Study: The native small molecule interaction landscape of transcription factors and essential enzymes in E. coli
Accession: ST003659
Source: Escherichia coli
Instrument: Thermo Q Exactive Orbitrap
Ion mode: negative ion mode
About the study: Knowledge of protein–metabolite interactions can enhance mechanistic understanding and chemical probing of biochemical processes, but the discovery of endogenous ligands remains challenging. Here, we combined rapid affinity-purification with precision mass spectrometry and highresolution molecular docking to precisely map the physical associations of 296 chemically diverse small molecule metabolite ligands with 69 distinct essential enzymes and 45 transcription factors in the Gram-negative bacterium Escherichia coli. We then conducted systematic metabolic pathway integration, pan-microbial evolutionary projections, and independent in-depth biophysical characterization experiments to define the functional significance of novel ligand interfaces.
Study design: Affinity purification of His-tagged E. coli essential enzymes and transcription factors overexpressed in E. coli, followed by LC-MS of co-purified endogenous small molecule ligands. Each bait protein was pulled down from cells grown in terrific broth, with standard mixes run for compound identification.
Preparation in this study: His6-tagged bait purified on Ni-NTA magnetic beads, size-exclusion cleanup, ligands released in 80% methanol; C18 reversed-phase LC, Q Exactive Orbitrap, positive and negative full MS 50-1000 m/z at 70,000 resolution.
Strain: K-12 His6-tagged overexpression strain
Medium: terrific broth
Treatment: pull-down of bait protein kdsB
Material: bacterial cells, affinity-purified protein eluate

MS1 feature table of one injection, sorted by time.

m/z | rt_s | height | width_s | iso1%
249.098 | 373 | 1.7e4 | 18 | -
349.186 | 373 | 1.7e4 | 5 | -
231.051 | 373 | 1.7e4 | 13 | -
174.954 | 374 | 7.5e4 | 237 | -
290.893 | 374 | 4.2e4 | 29 | -
176.935 | 374 | 2.5e4 | 13 | -
219.050 | 374 | 1.9e4 | 15 | -
293.124 | 374 | 1.9e4 | 10 | -
215.009 | 374 | 1.5e4 | 10 | -
193.090 | 375 | 1.2e5 | 6 | -
397.763 | 375 | 3.5e4 | 47 | -
140.985 | 375 | 2.5e4 | 262 | -
218.852 | 376 | 3.8e4 | 61 | -
372.808 | 376 | 3.6e4 | 16 | -
116.893 | 376 | 3.3e4 | 23 | -
166.983 | 376 | 3.2e4 | 141 | -
230.945 | 376 | 2.2e4 | 24 | -
247.118 | 376 | 1.9e4 | 11 | -
204.087 | 376 | 1.9e4 | 20 | -
233.066 | 376 | 1.9e4 | 9 | -
196.894 | 378 | 3.6e4 | 20 | -
137.096 | 378 | 1.6e4 | 15 | -
109.028 | 378 | 1.5e4 | 11 | -
290.176 | 379 | 1.3e5 | 9 | 20
400.762 | 379 | 5.1e4 | 62 | -
399.762 | 379 | 2.6e4 | 19 | -
311.186 | 379 | 2.0e4 | 28 | -
236.979 | 380 | 1.1e5 | 11 | -
214.859 | 380 | 6.9e4 | 64 | -
217.853 | 381 | 1.4e5 | 64 | -
255.196 | 381 | 6.9e4 | 55 | -
162.913 | 381 | 2.6e4 | 40 | -
307.154 | 381 | 2.5e4 | 8 | -
202.108 | 381 | 1.6e4 | 29 | -
294.982 | 383 | 5.0e4 | 16 | -
398.761 | 383 | 3.4e4 | 58 | -
396.762 | 383 | 2.8e4 | 19 | -
125.899 | 384 | 6.2e4 | 15 | -
286.002 | 384 | 5.4e4 | 42 | -
369.300 | 384 | 5.4e4 | 7 | -
270.888 | 384 | 4.9e4 | 57 | -
336.795 | 384 | 3.4e4 | 27 | -
176.894 | 384 | 3.4e4 | 28 | -
351.860 | 384 | 3.1e4 | 30 | -
318.848 | 384 | 2.6e4 | 36 | -
357.228 | 384 | 2.3e4 | 12 | -
244.874 | 384 | 2.1e4 | 9 | -
241.976 | 385 | 9.6e4 | 39 | -
268.924 | 385 | 9.1e4 | 32 | -
274.880 | 385 | 7.7e4 | 42 | -
340.795 | 385 | 7.2e4 | 57 | -
256.846 | 385 | 6.9e4 | 62 | -
338.795 | 385 | 5.9e4 | 56 | -
285.207 | 385 | 4.8e4 | 50 | -
334.797 | 385 | 4.0e4 | 51 | -
300.018 | 385 | 4.0e4 | 40 | -
242.867 | 385 | 2.8e4 | 34 | -
161.035 | 385 | 2.7e4 | 124 | -
394.764 | 385 | 2.6e4 | 36 | -
249.149 | 385 | 2.6e4 | 308 | -
221.117 | 385 | 2.5e4 | 5 | -
110.023 | 385 | 2.5e4 | 164 | -
149.063 | 385 | 2.5e4 | 205 | -
327.217 | 385 | 2.3e4 | 7 | -
255.160 | 385 | 2.3e4 | 86 | -
314.033 | 385 | 2.2e4 | 21 | -
168.102 | 385 | 2.1e4 | 14 | -
226.108 | 385 | 1.9e4 | 10 | -
218.104 | 386 | 8.8e4 | 9 | -
270.904 | 386 | 5.3e4 | 63 | -
241.870 | 386 | 5.0e4 | 62 | -
337.796 | 386 | 4.5e4 | 57 | -
170.995 | 386 | 3.6e4 | 204 | -
271.155 | 386 | 2.2e4 | 10 | -
287.150 | 386 | 2.2e4 | 17 | -
387.202 | 386 | 2.1e4 | 81 | -
209.118 | 386 | 2.1e4 | 18 | -
253.082 | 386 | 2.0e4 | 7 | -
209.154 | 388 | 4.4e4 | 15 | -
235.871 | 388 | 3.4e4 | 51 | -
195.138 | 388 | 2.6e4 | 82 | -
371.171 | 388 | 2.1e4 | 19 | -
236.105 | 389 | 1.1e5 | 5 | -
221.154 | 389 | 7.6e4 | 6 | -
225.149 | 389 | 4.6e4 | 19 | -
342.798 | 389 | 2.9e4 | 34 | -
153.018 | 389 | 2.4e4 | 243 | -
258.818 | 389 | 2.0e4 | 17 | -
309.170 | 390 | 1.4e5 | 11 | -
330.999 | 390 | 2.8e4 | 302 | -
285.171 | 390 | 2.1e4 | 16 | -
359.207 | 390 | 1.9e4 | 10 | -
295.155 | 391 | 5.3e4 | 7 | -
144.102 | 391 | 2.3e4 | 7 | -
267.160 | 391 | 2.0e4 | 9 | -
147.083 | 393 | 5.0e4 | 47 | -
339.796 | 393 | 3.5e4 | 53 | -
139.002 | 393 | 2.5e4 | 278 | -
194.988 | 393 | 2.5e4 | 11 | -
405.249 | 393 | 2.5e4 | 5 | -
150.956 | 393 | 2.4e4 | 51 | -
329.233 | 393 | 2.1e4 | 10 | -
262.976 | 394 | 1.0e5 | 7 | -
341.233 | 394 | 4.7e4 | 16 | -
393.101 | 394 | 4.2e4 | 9 | -
162.959 | 394 | 2.5e4 | 16 | -
269.175 | 394 | 2.2e4 | 24 | -
344.979 | 395 | 1.2e5 | 6 | -
280.983 | 395 | 9.7e4 | 7 | -
250.144 | 395 | 7.2e4 | 11 | -
397.186 | 395 | 4.2e4 | 7 | -
299.186 | 395 | 2.8e4 | 47 | -
177.094 | 395 | 2.8e4 | 16 | -
143.914 | 395 | 2.2e4 | 11 | -
411.347 | 396 | 6.0e4 | 6 | -
138.909 | 396 | 2.6e4 | 21 | -
261.222 | 396 | 2.4e4 | 315 | -
355.204 | 398 | 1.1e5 | 9 | -
247.118 | 398 | 2.4e4 | 10 | -
304.192 | 399 | 1.2e5 | 6 | -
217.180 | 399 | 5.6e4 | 9 | -
241.180 | 399 | 4.0e4 | 97 | -
169.122 | 399 | 3.9e4 | 351 | -
416.117 | 400 | 4.2e4 | 5 | -
387.192 | 400 | 3.5e4 | 7 | -
463.291 | 400 | 2.4e4 | 9 | -
152.070 | 400 | 2.1e4 | 239 | -
325.238 | 401 | 4.7e4 | 7 | -
380.032 | 401 | 3.9e4 | 26 | -
176.894 | 401 | 3.5e4 | 9 | -
242.066 | 401 | 2.9e4 | 183 | -
279.917 | 403 | 1.4e5 | 7 | -
339.254 | 403 | 8.5e4 | 17 | -
197.154 | 403 | 5.4e4 | 14 | -
187.112 | 403 | 5.3e4 | 6 | -
315.254 | 403 | 4.3e4 | 11 | -
214.180 | 403 | 4.2e4 | 5 | -
311.223 | 403 | 4.1e4 | 50 | -
116.894 | 403 | 3.6e4 | 53 | -
301.038 | 403 | 3.0e4 | 31 | -
132.867 | 403 | 2.6e4 | 11 | -
180.066 | 403 | 2.5e4 | 136 | -
271.191 | 403 | 2.3e4 | 9 | -
195.065 | 403 | 2.0e4 | 6 | -
399.275 | 404 | 4.8e4 | 7 | -
224.027 | 404 | 2.4e4 | 16 | -
179.034 | 405 | 2.2e4 | 271 | -
399.762 | 405 | 2.0e4 | 7 | -
394.975 | 406 | 4.7e4 | 5 | -
227.056 | 406 | 2.2e4 | 7 | -
383.280 | 408 | 6.5e4 | 21 | -
110.023 | 408 | 2.5e4 | 19 | -
173.099 | 408 | 2.4e4 | 7 | -
362.744 | 408 | 2.3e4 | 12 | -
125.899 | 409 | 1.1e5 | 31 | -
431.219 | 409 | 7.3e4 | 5 | -
453.395 | 409 | 5.4e4 | 5 | -
286.976 | 409 | 5.4e4 | 6 | -
327.254 | 409 | 5.2e4 | 6 | -
248.080 | 409 | 5.0e4 | 11 | -
150.055 | 409 | 2.3e4 | 250 | -
339.181 | 409 | 2.1e4 | 10 | -
258.818 | 410 | 2.0e4 | 12 | -
194.071 | 411 | 1.1e5 | 7 | -
177.040 | 411 | 9.6e4 | 15 | -
299.201 | 411 | 4.0e4 | 5 | -
256.819 | 411 | 3.9e4 | 57 | -
270.215 | 411 | 3.8e4 | 38 | -
235.097 | 411 | 3.6e4 | 7 | -
150.008 | 411 | 3.4e4 | 7 | -
191.111 | 411 | 3.3e4 | 21 | -
163.087 | 411 | 3.2e4 | 336 | -
264.820 | 411 | 2.8e4 | 35 | -
179.055 | 413 | 1.1e5 | 11 | -
555.260 | 413 | 7.3e4 | 6 | -
371.280 | 413 | 3.0e4 | 6 | -
234.157 | 413 | 2.9e4 | 193 | -
185.111 | 413 | 2.7e4 | 11 | -
475.246 | 414 | 1.2e5 | 6 | -
387.311 | 414 | 4.3e4 | 6 | -
130.058 | 414 | 2.3e4 | 10 | -
444.972 | 415 | 1.3e5 | 6 | -
161.099 | 415 | 5.9e4 | 30 | -
327.163 | 415 | 3.3e4 | 5 | -
262.818 | 416 | 6.9e4 | 75 | -
212.165 | 416 | 5.6e4 | 6 | -
155.034 | 416 | 5.4e4 | 138 | -
230.945 | 416 | 4.1e4 | 39 | -
293.124 | 416 | 3.8e4 | 42 | -
227.985 | 416 | 3.2e4 | 31 | -
227.055 | 416 | 3.2e4 | 16 | -
214.070 | 416 | 3.0e4 | 128 | -
233.066 | 416 | 2.6e4 | 11 | -
519.272 | 417 | 8.3e4 | 5 | -
225.185 | 417 | 4.8e4 | 14 | -
385.296 | 417 | 4.2e4 | 11 | -
118.040 | 417 | 3.8e4 | 43 | -
244.997 | 417 | 3.3e4 | 19 | -
116.961 | 417 | 3.2e4 | 15 | -
270.812 | 417 | 2.5e4 | 14 | -
